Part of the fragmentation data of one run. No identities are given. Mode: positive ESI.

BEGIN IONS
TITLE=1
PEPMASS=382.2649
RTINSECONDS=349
135.0073 4
171.0621 100
172.0675 8
173.0770 20
215.0253 8
313.0969 6
382.2644 51
END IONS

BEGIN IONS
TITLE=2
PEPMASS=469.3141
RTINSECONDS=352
171.0589 4
215.0884 4
233.0771 6
259.1145 42
260.1150 4
261.1095 15
337.1008 8
338.1063 6
469.3142 100
END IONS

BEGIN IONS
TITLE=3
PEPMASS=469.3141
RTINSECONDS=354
171.0631 3
215.0899 18
217.1039 4
234.0811 4
259.1156 23
261.1147 11
337.1026 7
338.1068 3
354.8747 3
409.2936 3
469.3142 100
END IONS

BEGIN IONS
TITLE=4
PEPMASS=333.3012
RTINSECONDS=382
105.0331 35
106.0364 3
149.0593 100
150.0629 16
214.9187 3
232.9262 3
250.9372 4
END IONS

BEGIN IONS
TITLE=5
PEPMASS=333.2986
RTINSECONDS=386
105.0326 26
149.0591 100
150.0624 11
232.9289 3
250.9392 6
END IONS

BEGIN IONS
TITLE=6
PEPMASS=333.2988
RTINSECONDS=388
105.0332 34
106.0377 3
149.0591 100
150.0630 12
158.9291 2
232.9255 2
250.9375 7
END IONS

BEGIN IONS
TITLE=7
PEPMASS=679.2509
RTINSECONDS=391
337.1035 57
338.1108 14
365.1365 100
366.1393 24
367.1456 4
END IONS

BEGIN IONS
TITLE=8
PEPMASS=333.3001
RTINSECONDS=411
105.0333 29
106.0372 3
149.0595 100
150.0619 11
158.9263 2
214.9164 3
232.9247 4
250.9375 9
END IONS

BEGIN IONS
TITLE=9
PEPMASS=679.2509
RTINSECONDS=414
337.1038 44
338.1084 11
365.1366 100
366.1387 20
367.1410 5
END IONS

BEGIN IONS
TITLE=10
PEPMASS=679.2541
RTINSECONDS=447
337.1045 69
338.1063 9
365.1352 100
366.1357 27
367.1473 4
END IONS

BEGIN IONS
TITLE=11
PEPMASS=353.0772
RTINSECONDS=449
90.9770 15
333.2087 26
351.2162 100
END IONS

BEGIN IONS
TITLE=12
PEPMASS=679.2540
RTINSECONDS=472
337.1041 45
338.1109 10
365.1363 100
366.1409 20
367.1415 4
367.2377 4
END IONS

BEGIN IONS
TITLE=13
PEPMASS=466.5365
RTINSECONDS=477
214.2630 6
466.5369 100
END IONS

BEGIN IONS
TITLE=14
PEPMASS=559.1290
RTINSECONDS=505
220.9414 5
226.9486 5
240.9147 9
288.9212 8
301.0591 7
308.9001 6
322.8692 4
337.1089 5
340.8784 6
559.1315 100
END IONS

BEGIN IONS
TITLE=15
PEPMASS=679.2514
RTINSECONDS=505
337.1042 48
338.1047 7
365.1360 100
366.1405 22
END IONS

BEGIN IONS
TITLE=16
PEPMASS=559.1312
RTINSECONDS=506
222.9023 5
240.9189 8
288.9256 5
322.8674 5
337.1072 7
559.1309 100
END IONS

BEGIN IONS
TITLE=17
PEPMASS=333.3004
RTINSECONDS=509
105.0325 26
149.0589 100
150.0629 13
331.2050 4
END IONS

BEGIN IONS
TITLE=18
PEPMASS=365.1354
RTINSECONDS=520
90.9758 6
158.9635 11
243.0967 7
300.8830 8
363.2161 5
365.1357 100
END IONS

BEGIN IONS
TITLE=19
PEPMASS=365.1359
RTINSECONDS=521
90.9770 14
105.0327 8
158.9623 5
163.0719 3
243.0994 6
300.8883 12
363.2147 4
365.1349 100
END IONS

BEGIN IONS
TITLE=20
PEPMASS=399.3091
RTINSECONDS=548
337.1052 14
399.3087 100
END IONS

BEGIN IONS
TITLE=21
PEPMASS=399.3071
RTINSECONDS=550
311.2986 5
337.1019 12
338.1082 6
399.3077 100
END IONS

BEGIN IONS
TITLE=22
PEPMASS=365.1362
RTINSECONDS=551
90.9765 21
158.9639 29
161.0193 6
226.9505 6
243.0977 9
300.8838 5
365.1368 100
END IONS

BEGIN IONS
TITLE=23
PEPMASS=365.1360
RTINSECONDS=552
90.9771 34
105.0335 4
158.9630 17
161.0184 4
226.9514 5
300.8828 7
365.1356 100
END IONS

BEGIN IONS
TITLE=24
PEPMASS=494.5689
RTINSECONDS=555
90.9759 12
158.9646 18
226.9503 8
240.9182 9
241.9192 7
308.9048 4
337.1012 8
400.8403 8
492.5490 9
494.5679 100
END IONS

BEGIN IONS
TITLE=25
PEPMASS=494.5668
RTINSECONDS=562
90.9751 14
158.9627 28
226.9493 6
240.9175 5
337.1033 4
382.8301 4
400.8155 3
400.8480 5
492.5613 7
494.5659 100
END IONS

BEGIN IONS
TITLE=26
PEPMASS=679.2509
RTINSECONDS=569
337.1046 46
338.1097 12
365.0803 2
365.1361 100
366.1400 26
END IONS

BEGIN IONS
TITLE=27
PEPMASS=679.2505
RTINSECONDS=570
226.9522 3
337.1039 47
338.1083 7
365.1360 100
366.1381 26
367.1413 2
END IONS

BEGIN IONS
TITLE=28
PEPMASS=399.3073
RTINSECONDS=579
135.0043 4
337.1037 13
338.1040 4
399.3087 100
END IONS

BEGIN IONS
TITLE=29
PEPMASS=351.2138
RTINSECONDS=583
80.9488 7
90.9762 8
149.0190 7
158.9648 7
217.0793 5
333.2055 7
349.1992 20
351.2137 100
END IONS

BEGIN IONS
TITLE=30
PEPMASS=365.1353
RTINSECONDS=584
90.9763 51
158.9642 23
161.0181 8
226.9522 10
278.9033 3
300.8927 4
365.1353 100
END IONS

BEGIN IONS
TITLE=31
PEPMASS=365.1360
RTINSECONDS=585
90.9762 60
158.9634 27
161.0185 5
163.0305 4
163.0732 4
184.8878 6
226.9528 11
243.1054 7
300.8823 5
363.2049 5
365.1355 100
END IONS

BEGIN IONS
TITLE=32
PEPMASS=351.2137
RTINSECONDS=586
80.9468 9
90.9769 7
158.9650 9
216.9223 5
333.2076 5
349.1987 25
351.2138 100
END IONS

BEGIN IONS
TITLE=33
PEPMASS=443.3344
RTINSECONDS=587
175.0347 4
233.0788 12
241.9215 5
389.1679 4
443.3339 100
END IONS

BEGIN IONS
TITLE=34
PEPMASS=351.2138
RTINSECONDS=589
80.9480 7
90.9766 11
158.9612 7
216.9205 7
333.2018 10
349.1981 25
351.2146 100
END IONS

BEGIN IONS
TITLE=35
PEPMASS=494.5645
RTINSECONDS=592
90.9758 11
158.9639 12
184.8915 2
226.9506 12
270.3185 2
337.0986 2
492.5508 3
494.5666 100
END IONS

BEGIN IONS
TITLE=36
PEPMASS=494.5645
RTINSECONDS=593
90.9765 14
135.0022 2
158.9649 14
187.0365 2
226.9510 9
242.9163 2
252.8720 2
270.3156 2
337.1071 2
401.8466 2
492.5516 6
494.5666 100
END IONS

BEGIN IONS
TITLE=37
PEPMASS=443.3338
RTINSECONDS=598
128.9538 5
233.0781 15
259.0340 5
443.3328 100
END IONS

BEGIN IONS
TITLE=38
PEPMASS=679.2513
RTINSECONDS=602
216.9228 2
226.9477 4
337.1046 54
338.1067 10
365.1366 100
366.1389 21
367.1411 5
END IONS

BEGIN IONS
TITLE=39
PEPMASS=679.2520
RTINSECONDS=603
90.9767 2
216.9198 2
226.9528 5
337.1041 46
338.1072 7
365.1358 100
366.1403 22
367.1396 3
END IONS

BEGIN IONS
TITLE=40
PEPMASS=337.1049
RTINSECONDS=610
135.0036 3
335.1850 11
337.1052 100
END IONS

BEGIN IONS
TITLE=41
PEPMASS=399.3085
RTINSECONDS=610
129.9849 12
135.0032 4
261.1112 2
337.1047 4
397.2884 3
399.3085 100
END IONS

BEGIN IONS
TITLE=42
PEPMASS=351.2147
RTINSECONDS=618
80.9470 14
90.9767 23
149.0156 5
158.9656 12
217.0794 7
333.2010 12
349.1963 31
351.2153 100
END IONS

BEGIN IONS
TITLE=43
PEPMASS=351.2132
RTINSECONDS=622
80.9492 6
90.9757 17
158.9626 9
216.9186 4
333.2003 8
349.1925 18
351.2148 100
END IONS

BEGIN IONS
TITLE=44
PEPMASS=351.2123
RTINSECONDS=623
80.9464 11
90.9764 9
216.9178 4
217.0776 6
333.2068 11
349.1938 18
351.2137 100
END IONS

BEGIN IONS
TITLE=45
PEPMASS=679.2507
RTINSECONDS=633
90.9772 2
135.0012 4
158.9636 4
216.9236 3
226.9498 7
270.9773 4
337.1050 52
338.1063 10
365.1359 100
366.1389 29
367.1379 2
END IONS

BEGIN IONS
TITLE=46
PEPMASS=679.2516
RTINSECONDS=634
135.0027 2
158.9652 2
216.9231 4
226.9520 7
270.9750 2
337.1046 57
338.1086 11
365.1370 100
366.1400 24
367.1436 3
END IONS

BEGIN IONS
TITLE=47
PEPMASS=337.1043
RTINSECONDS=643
135.0031 2
335.1824 11
337.1041 100
END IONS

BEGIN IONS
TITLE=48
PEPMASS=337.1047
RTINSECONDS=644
135.0013 2
335.1815 13
337.1045 100
END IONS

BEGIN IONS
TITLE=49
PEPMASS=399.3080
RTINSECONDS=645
129.9873 13
337.1009 6
399.3084 100
END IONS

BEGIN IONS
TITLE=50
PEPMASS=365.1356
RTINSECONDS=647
90.9761 72
105.0332 2
158.9632 33
161.0203 7
163.0749 3
226.9514 11
243.1020 4
249.1530 2
349.2058 2
363.1803 3
365.1361 100
END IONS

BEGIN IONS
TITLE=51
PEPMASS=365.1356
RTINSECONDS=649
90.9759 67
105.0334 5
158.9632 40
161.0174 6
163.0324 3
226.9508 17
243.0992 8
349.2022 2
363.1654 3
363.1948 4
365.1360 100
END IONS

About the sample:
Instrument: impact
Method: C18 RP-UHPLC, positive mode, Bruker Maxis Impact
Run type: blank
Study: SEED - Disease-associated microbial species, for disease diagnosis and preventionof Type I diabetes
